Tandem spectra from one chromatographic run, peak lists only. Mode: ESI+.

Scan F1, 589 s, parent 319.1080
#m/z	rel_int
116.0702	24
187.1432	117
263.0456	999
319.1082	350

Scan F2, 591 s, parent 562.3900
#m/z	rel_int
211.1096	43
266.8344	46
427.4109	57
433.2752	150
461.3841	55
475.2109	78
486.7419	83
487.3772	354
488.2660	62
499.2849	109
502.3040	73
504.3669	67
517.1794	999
526.7206	44
527.3884	84
544.2490	227
545.3987	189
553.3655	67

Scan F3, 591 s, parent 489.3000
#m/z	rel_int
106.9327	21
107.0787	22
142.9591	22
280.7637	22
319.1047	63
320.1115	146
321.1149	165
375.1672	121
376.1733	662
377.1766	999
433.2394	185

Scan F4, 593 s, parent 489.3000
#m/z	rel_int
376.2010	85
377.2077	129
431.4088	32
432.2889	293
433.2797	999
434.1629	20
471.3260	21

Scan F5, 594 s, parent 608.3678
#m/z	rel_int
404.1581	181
407.3896	89
465.2468	189
478.5355	161
503.3256	282
507.4186	141
510.4130	356
516.3493	88
522.8084	94
545.4906	263
548.2436	156
549.7590	135
550.5983	94
563.5103	183
570.5439	99
578.7098	87
590.4270	999
591.3623	484

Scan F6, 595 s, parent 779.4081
#m/z	rel_int
185.1023	174
187.0907	113
199.0484	28
331.2304	999
332.2780	24
573.2559	134
647.3826	62

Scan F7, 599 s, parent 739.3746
#m/z	rel_int
511.3265	337
531.4004	604
545.5747	348
554.5791	878
576.3328	326
641.7247	934
647.3085	638
652.6128	428
653.5173	372
667.2839	491
676.4673	474
678.4037	381
679.2915	446
693.3843	466
720.8726	473
721.7010	999
722.5238	617
730.0133	535

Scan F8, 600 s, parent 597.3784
#m/z	rel_int
355.2352	300
356.0778	178
409.3387	173
432.8535	205
471.2983	175
477.0299	207
521.5232	174
534.4653	315
537.3425	252
539.2748	523
541.3028	479
552.3459	302
561.5568	180
564.6737	163
567.8322	266
579.3299	999
580.3212	433
586.1169	214

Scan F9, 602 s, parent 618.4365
#m/z	rel_int
368.8417	54
437.7483	60
447.2781	245
487.3952	47
519.4112	83
537.3218	136
545.3937	110
546.3716	137
552.0748	57
555.2997	176
558.3484	88
559.4838	83
560.3394	682
573.4085	999
574.3230	47
582.3566	63
600.3065	252
601.3928	219

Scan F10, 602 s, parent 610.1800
#m/z	rel_int
149.0441	154
167.0546	41
221.0831	274
225.0418	29
239.0936	132
266.9977	40
281.0498	132
285.0081	292
299.0603	189
344.9749	42
355.0680	999
373.0793	21
400.9824	101
415.0337	87
418.9933	75

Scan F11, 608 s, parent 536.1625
#m/z	rel_int
147.0648	41
149.0442	519
167.0545	120
221.0827	93
223.0621	79
239.0942	70
281.0499	759
299.0603	999
341.0159	76
344.9748	202
359.0279	141
377.1759	76
378.1790	115
379.1808	40
415.0349	400
434.2431	94
435.2427	72
490.3046	38

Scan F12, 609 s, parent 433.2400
#m/z	rel_int
98.9838	999
117.0095	26
149.0228	24
184.8985	22
186.9943	34
208.9521	203
210.9489	234
212.9461	23
244.9963	27
313.2740	38
320.1102	63
320.9182	56
321.1134	87
376.1714	93
377.0890	82
377.1770	323

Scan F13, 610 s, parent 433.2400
#m/z	rel_int
127.1423	30
141.0488	33
210.8768	44
275.1502	51
279.2759	29
288.9902	40
319.0275	28
320.8846	248
322.8977	157
333.7097	22
375.1773	35
376.2145	280
377.1672	999
378.1164	23
388.3998	43
397.3661	25
415.3086	116
416.2467	48

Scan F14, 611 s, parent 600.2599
#m/z	rel_int
331.1291	123
339.0348	22
377.0891	46
387.1914	283
395.0996	384
433.1515	222
451.1619	999
544.1733	37

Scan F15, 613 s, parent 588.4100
#m/z	rel_int
319.1956	190
466.9821	179
487.3918	448
488.2988	195
489.4037	662
490.4334	359
497.3935	155
507.3380	223
522.1192	151
525.4358	248
530.4424	180
531.2723	261
543.3255	854
552.3851	143
556.3444	192
560.2741	171
570.3584	999
571.4288	356

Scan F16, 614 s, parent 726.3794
#m/z	rel_int
407.4035	185
539.0668	197
541.4344	128
561.1350	284
564.2372	285
627.2694	155
628.6133	706
641.2644	201
649.7081	169
663.7107	195
666.4197	131
673.8395	208
688.3646	405
690.3990	272
691.7845	138
694.4337	152
708.3829	999
709.5948	266

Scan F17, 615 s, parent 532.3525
#m/z	rel_int
319.1082	50
375.1704	999
431.2328	781
487.2951	281
532.3530	48

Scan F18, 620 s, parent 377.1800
#m/z	rel_int
263.0456	30
264.0489	112
265.0511	143
319.1071	36
320.1114	344
321.1139	759
377.1768	999

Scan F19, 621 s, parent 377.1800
#m/z	rel_int
264.1544	26
319.1228	101
320.1292	483
321.1211	999
321.9224	34
359.3448	59

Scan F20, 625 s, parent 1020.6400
#m/z	rel_int
303.2241	212
532.1790	321
533.0211	344
534.4421	285
565.2982	224
645.6064	313
673.9594	316
880.6823	417
902.8217	436
923.3395	740
932.1528	434
956.7808	525
966.3470	340
971.8218	442
976.6483	344
984.5530	999
1002.3751	980
1020.6368	958

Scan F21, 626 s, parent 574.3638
#m/z	rel_int
263.2984	80
319.3161	111
390.2718	171
403.2924	71
432.2331	145
471.2219	999
487.3122	348
488.2582	954
490.9060	71
501.3105	89
502.5048	89
512.3652	159
515.2515	73
530.3472	798
533.1961	77
539.3560	134
557.4141	293
558.3927	289

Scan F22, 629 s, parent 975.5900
#m/z	rel_int
263.0710	82
264.0680	51
319.1426	61
375.2265	329
376.2206	407
377.2439	299
431.2092	264
432.2170	335
433.2894	219
487.3897	364
488.3775	999
489.3761	558
520.5455	43
832.6445	48
861.1305	50
890.4730	41
919.7148	175
958.4437	45

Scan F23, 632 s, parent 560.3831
#m/z	rel_int
181.1794	160
229.8594	239
294.3150	154
430.4840	172
431.3440	167
450.6881	160
456.2883	181
471.2780	252
483.3334	268
487.4087	999
493.4134	280
500.5751	321
502.3061	238
509.9724	175
514.0281	297
515.4177	282
542.3959	279
543.5344	645

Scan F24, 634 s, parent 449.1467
#m/z	rel_int
242.9750	62
313.2855	121
336.9879	33
393.0445	999
393.7589	54
404.2104	107

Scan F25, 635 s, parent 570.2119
#m/z	rel_int
293.2413	41
311.3083	161
385.3516	388
449.1476	345
451.3803	28
465.3484	130
478.2002	30
483.3581	61
489.4352	69
507.4894	58
512.3675	28
523.9773	31
525.4023	91
535.2512	51
551.6902	71
552.3281	999
553.2989	900
554.1635	29

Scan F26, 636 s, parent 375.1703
#m/z	rel_int
263.0455	488
319.1081	999
375.1705	519

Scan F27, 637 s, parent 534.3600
#m/z	rel_int
288.9092	98
300.9087	55
319.1052	39
322.9125	87
347.9214	58
365.9308	37
375.1708	175
376.1736	722
377.1768	994
415.8609	49
431.2349	51
432.2363	390
433.2392	999
474.8701	300
488.3014	72
489.3014	383
492.8777	98
534.3581	82

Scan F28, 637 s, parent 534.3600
#m/z	rel_int
431.2870	26
432.2587	135
433.2517	196
487.4083	33
488.3371	406
489.3120	999

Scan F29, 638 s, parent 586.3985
#m/z	rel_int
245.2338	58
348.1512	50
431.3136	164
435.2555	109
450.2392	60
481.3053	39
482.3152	52
487.3088	999
488.5109	49
491.9841	40
505.4246	55
523.4739	108
526.2858	298
527.2679	50
541.4645	65
545.3456	126
551.3649	38
569.3978	856

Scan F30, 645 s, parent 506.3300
#m/z	rel_int
97.0641	62
123.0803	71
135.1600	46
155.0093	148
184.0735	60
212.2032	51
278.2936	50
294.7264	40
304.8183	52
320.1088	76
376.1734	597
377.1768	999
387.1714	55
402.0800	49
432.2369	116
433.2394	490
471.2572	55
489.3055	90

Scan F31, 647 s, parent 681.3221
#m/z	rel_int
194.9553	999
216.1421	23
341.0774	24
400.6895	29
496.4823	197
509.3748	23
570.2662	26
583.5662	22
592.3525	26
614.4584	81
619.4989	29
620.1862	282
622.5939	23
623.3700	41
636.3064	37
662.8979	68
663.5408	91
664.4329	72

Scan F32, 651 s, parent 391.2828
#m/z	rel_int
113.0911	333
148.9997	999
167.0560	206
260.9975	210
279.1324	964
335.1016	23
346.2765	29
373.2910	80
374.2014	30

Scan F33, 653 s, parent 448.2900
#m/z	rel_int
141.0777	21
216.1665	45
313.2873	20
329.0974	125
385.2715	27
393.1022	131
403.2012	999
404.0608	27
430.4567	30

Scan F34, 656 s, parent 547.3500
#m/z	rel_int
269.2188	28
362.3043	115
405.3639	39
442.2117	104
460.2916	45
466.2899	43
484.4386	27
487.2723	37
489.1638	85
501.1468	58
502.2741	424
503.4020	30
512.2079	28
515.2003	53
517.4780	52
528.1034	33
529.2467	331
530.3331	999

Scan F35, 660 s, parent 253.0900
#m/z	rel_int
123.1601	46
127.0664	50
141.1044	99
151.1599	58
165.1591	37
177.1937	36
181.1107	46
192.1464	37
193.0797	121
195.0451	364
197.0930	78
207.2447	115
210.1794	41
211.0360	533
217.2429	287
225.1954	55
235.1792	999
236.0199	84

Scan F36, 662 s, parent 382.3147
#m/z	rel_int
103.0267	999
175.0957	581
275.2673	27
284.2317	59
294.1436	65
307.1911	33
319.3169	29
320.1660	36
322.2353	85
323.0349	68
324.0335	31
326.2903	33
337.2768	560
340.3907	41
345.9966	70
347.2885	30
364.2240	226
365.3474	125

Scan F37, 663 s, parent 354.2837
#m/z	rel_int
103.0482	999
175.0781	725
309.2481	37
336.3285	85
337.2418	370

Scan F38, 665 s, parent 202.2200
#m/z	rel_int
124.0962	28
140.1073	60
142.1430	811
143.0339	42
156.1593	41
160.0733	103
161.0708	253
161.9295	105
179.9025	33
184.2187	351
185.1329	999

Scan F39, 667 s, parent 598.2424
#m/z	rel_int
393.0201	21
449.0914	999
449.9322	33
494.1897	255
553.1188	173

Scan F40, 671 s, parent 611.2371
#m/z	rel_int
149.0442	579
167.0546	143
221.0836	597
222.0840	328
239.0933	280
266.9974	146
281.0502	333
282.0503	189
285.0085	984
286.0084	860
299.0606	420
300.0618	378
345.9763	161
355.0677	706
356.0689	999
401.9825	290
418.9913	136
419.9954	152

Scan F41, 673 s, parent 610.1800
#m/z	rel_int
149.0442	95
167.0547	24
221.0835	201
239.0938	92
266.9984	20
281.0498	105
285.0083	143
299.0605	161
344.9746	24
355.0683	999
400.9829	75
415.0346	93
418.9942	38
489.0517	29

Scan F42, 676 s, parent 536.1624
#m/z	rel_int
147.0648	40
149.0441	556
167.0545	126
221.0831	127
223.0624	100
225.0414	42
239.0936	47
281.0498	776
299.0604	999
326.9632	59
341.0164	101
344.9746	235
355.0695	25
359.0272	158
415.0346	455
476.8723	21
503.1081	23

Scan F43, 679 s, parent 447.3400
#m/z	rel_int
85.1081	256
99.1316	136
141.0674	736
148.9782	56
215.1704	42
289.0876	999
307.1870	447
342.8419	90
343.9971	65
384.2695	121
387.3448	89
389.4656	48
391.2238	58
402.2365	99
405.2714	41
429.3599	338
430.2962	108
431.1250	944

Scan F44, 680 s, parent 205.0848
#m/z	rel_int
109.1329	153
121.0526	95
123.1316	153
127.1462	44
133.1028	176
145.0587	263
147.0566	426
149.0730	256
159.0899	161
161.1074	70
163.1322	412
164.0309	999
175.9352	98
177.1894	39
187.0854	553
188.1259	388

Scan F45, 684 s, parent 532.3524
#m/z	rel_int
319.1078	40
375.1703	999
431.2328	772
487.2949	274
532.3508	47

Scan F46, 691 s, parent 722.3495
#m/z	rel_int
116.0701	79
128.0700	221
130.0855	61
133.0854	51
173.1276	581
185.1273	29
242.1487	43
247.2045	21
274.1747	999
291.2301	22

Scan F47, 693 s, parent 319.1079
#m/z	rel_int
116.0702	76
187.1432	340
263.0455	999
319.1081	340

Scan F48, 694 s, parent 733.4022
#m/z	rel_int
98.0962	43
110.0961	38
116.0701	124
139.1223	21
184.0723	177
185.1274	999
187.1429	97
199.1431	41
230.1849	133
244.2005	39
256.2004	24
285.2271	33
504.2256	101
587.2969	43
589.3143	40
601.3132	30
733.4009	107

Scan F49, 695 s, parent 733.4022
#m/z	rel_int
183.9457	92
185.0097	474
187.1192	57
230.1729	69
244.1993	67
256.1115	86
285.2827	57
504.2565	77
527.3162	281
587.3694	679
589.4671	79
601.3634	999
635.4930	84
658.4933	152
701.4277	78
711.4460	51
715.3468	122
716.5631	195

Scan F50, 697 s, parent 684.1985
#m/z	rel_int
149.0441	546
167.0547	123
207.0328	49
221.0831	366
223.0625	69
225.0418	439
239.0938	183
267.0007	64
281.0495	147
285.0085	384
299.0604	231
324.9850	75
341.0161	627
342.9958	44
355.0672	218
359.0267	999
400.9832	163
418.9911	101

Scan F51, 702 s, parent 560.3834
#m/z	rel_int
133.0465	31
315.2175	25
321.2658	39
383.7532	27
403.1840	145
430.7769	26
437.2997	25
459.2940	81
471.2091	24
479.4820	38
487.3893	114
500.5079	28
502.3967	55
515.3235	999
516.3882	27
542.4985	117
543.4476	203
551.5880	52

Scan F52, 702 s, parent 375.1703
#m/z	rel_int
263.0457	999
319.1083	843
375.1707	188

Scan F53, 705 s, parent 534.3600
#m/z	rel_int
201.9667	38
288.9079	79
300.9068	47
300.9841	34
322.9152	44
347.9210	73
375.1728	135
376.1735	803
377.1768	839
405.1826	36
415.8552	53
432.2352	375
433.2386	999
474.8707	273
488.2937	42
489.3015	358
492.8795	117
534.3572	62

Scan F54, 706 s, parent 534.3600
#m/z	rel_int
431.2015	21
432.2610	103
433.2528	189
487.4141	20
488.3764	354
489.3228	999

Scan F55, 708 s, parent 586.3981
#m/z	rel_int
431.2175	196
487.3041	999
488.2766	42
525.3420	44
526.2608	273
530.3305	26
531.7103	24
533.4789	24
536.3286	23
541.3981	24
544.3848	31
545.3518	120
568.4788	51
569.4717	77

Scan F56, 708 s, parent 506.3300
#m/z	rel_int
155.0097	104
185.1267	247
186.1314	125
210.8100	51
233.1893	182
234.1913	230
273.2253	186
274.2290	87
284.7035	52
320.1120	116
338.8188	50
352.2886	51
375.1648	97
376.1746	719
377.1763	999
432.2346	152
433.2384	436
489.3090	104

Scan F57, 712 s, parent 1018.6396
#m/z	rel_int
432.1837	30
531.3277	535
532.3109	999
533.9641	26
963.5625	24

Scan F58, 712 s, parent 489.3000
#m/z	rel_int
188.1742	21
264.0492	26
284.2952	20
319.1065	102
320.1116	236
321.1137	232
349.8853	26
375.1653	141
376.1740	669
376.3039	23
377.1766	999
431.2216	37
433.2408	133
456.9018	24

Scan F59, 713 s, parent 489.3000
#m/z	rel_int
376.1715	88
377.1801	131
431.2934	28
432.3089	303
433.2278	999
433.9394	53

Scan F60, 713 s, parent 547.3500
#m/z	rel_int
177.0853	35
362.4452	49
405.3900	38
431.3187	33
432.3882	44
442.3942	36
469.2222	34
487.3002	999
488.3434	258
489.4893	48
501.7954	164
502.4191	917
503.2832	51
528.3147	50
529.4598	527
530.4249	529
538.3298	130
538.9952	48

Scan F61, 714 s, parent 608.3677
#m/z	rel_int
267.2971	646
394.4283	365
421.4641	308
422.8460	307
433.3769	304
463.3933	346
489.4998	471
503.4343	302
510.5203	820
545.3828	617
548.3304	444
552.5190	641
553.3182	268
563.3508	774
567.3118	521
589.7143	388
590.4814	999
591.4666	934

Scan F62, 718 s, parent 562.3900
#m/z	rel_int
184.1330	36
297.0848	36
341.2852	42
431.2363	59
461.2309	35
475.2111	67
481.1741	38
487.2766	999
488.1486	88
489.3225	59
499.2857	85
502.3342	51
504.3926	46
505.2198	41
506.3138	145
517.2993	280
544.4352	133
545.3651	215

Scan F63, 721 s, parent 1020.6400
#m/z	rel_int
531.2921	466
532.2638	412
533.2607	691
548.4977	275
556.4811	365
692.4703	347
695.4294	264
733.2839	397
751.1750	267
833.0359	999
852.5891	319
921.2325	655
960.4735	726
962.4896	384
984.6323	385
999.2983	966
1003.6305	810
1004.9415	743

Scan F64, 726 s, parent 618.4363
#m/z	rel_int
131.9814	87
291.1760	118
447.3643	182
463.3713	117
493.5280	85
519.3812	284
520.4125	160
530.3224	80
531.3984	73
533.4420	66
545.3732	60
546.3646	144
555.4950	175
559.4548	170
560.3754	713
573.4416	999
600.5062	402
601.4933	82

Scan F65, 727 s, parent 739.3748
#m/z	rel_int
173.0007	155
274.1600	951
275.2109	179
519.8190	138
567.3986	145
596.7697	136
633.3639	179
637.1230	168
641.4976	999
656.8795	167
664.1565	169
673.5118	455
694.3307	202
696.4742	152
703.4095	151
704.6018	216
721.4800	782
722.4670	442

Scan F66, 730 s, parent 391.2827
#m/z	rel_int
113.0402	330
148.9683	999
166.9382	199
260.1451	23
261.0960	202
279.1112	999
335.1445	33
345.3542	22
373.2207	84

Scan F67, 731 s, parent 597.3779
#m/z	rel_int
426.4731	149
454.4664	135
457.9460	243
465.3145	215
516.4396	185
524.2987	218
534.4720	227
537.1276	271
539.5397	265
541.1166	172
551.4021	179
552.3605	999
565.3541	202
567.2086	247
579.3894	519
580.3478	336
589.1857	163
597.3777	316

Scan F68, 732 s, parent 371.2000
#m/z	rel_int
101.0595	35
116.9677	20
129.0543	7
159.0201	119
165.0305	15
195.0352	153
211.0511	14
215.0822	193
268.9490	11
271.1454	5
301.1211	6
310.9958	15
329.0065	13
353.0430	6
371.1968	999

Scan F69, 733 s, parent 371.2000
#m/z	rel_int
129.0172	93
147.0455	74
158.9905	409
165.0049	71
195.0877	40
211.0460	65
215.0883	999
241.1661	58
259.1976	241
271.2025	33
294.9994	30
310.9951	35
315.2077	65
326.3000	25
329.0188	185
353.1210	99
355.1042	105

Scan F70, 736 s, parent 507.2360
#m/z	rel_int
100.1116	179
146.9816	153
153.8302	114
155.0095	330
188.0178	122
195.0013	184
208.8453	109
231.8713	116
252.7720	104
269.7866	106
284.7990	124
297.1238	999
448.0033	125

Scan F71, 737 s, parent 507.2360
#m/z	rel_int
297.1502	66
402.0764	56
415.3527	89
421.3238	194
445.3309	331
448.1100	101
449.1391	143
451.3428	57
453.2420	213
454.7588	140
458.6538	51
463.1573	999
463.8782	61
464.9703	52
489.4801	96
490.3907	296
491.3119	219
499.5768	72

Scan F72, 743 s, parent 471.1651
#m/z	rel_int
353.2213	535
359.2446	176
390.4306	159
397.1444	128
398.3411	186
408.3397	601
409.3297	161
411.2174	358
415.1396	999
425.3619	470
426.3275	257
427.2978	173
439.2489	147
441.2383	432
452.4688	309
453.3515	975
454.3299	294
462.4145	401

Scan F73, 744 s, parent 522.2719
#m/z	rel_int
104.1066	28
106.0503	24
151.0296	32
153.0263	30
184.0723	999
185.0760	199
186.0767	114
337.2728	41
504.3322	24

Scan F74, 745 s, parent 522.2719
#m/z	rel_int
184.0124	656
184.9922	177
186.0113	26
281.1143	45
337.3111	70
364.3738	54
435.3271	26
441.4045	28
448.2935	38
449.1883	999
450.3060	35
459.1466	133
462.2892	69
466.4765	28
477.2689	153
503.3891	431
504.3154	591
505.2392	78

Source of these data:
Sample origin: Mus musculus
Mass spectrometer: LTQ Orbitrap Velos
Material: lung
Time: 1 days
Method: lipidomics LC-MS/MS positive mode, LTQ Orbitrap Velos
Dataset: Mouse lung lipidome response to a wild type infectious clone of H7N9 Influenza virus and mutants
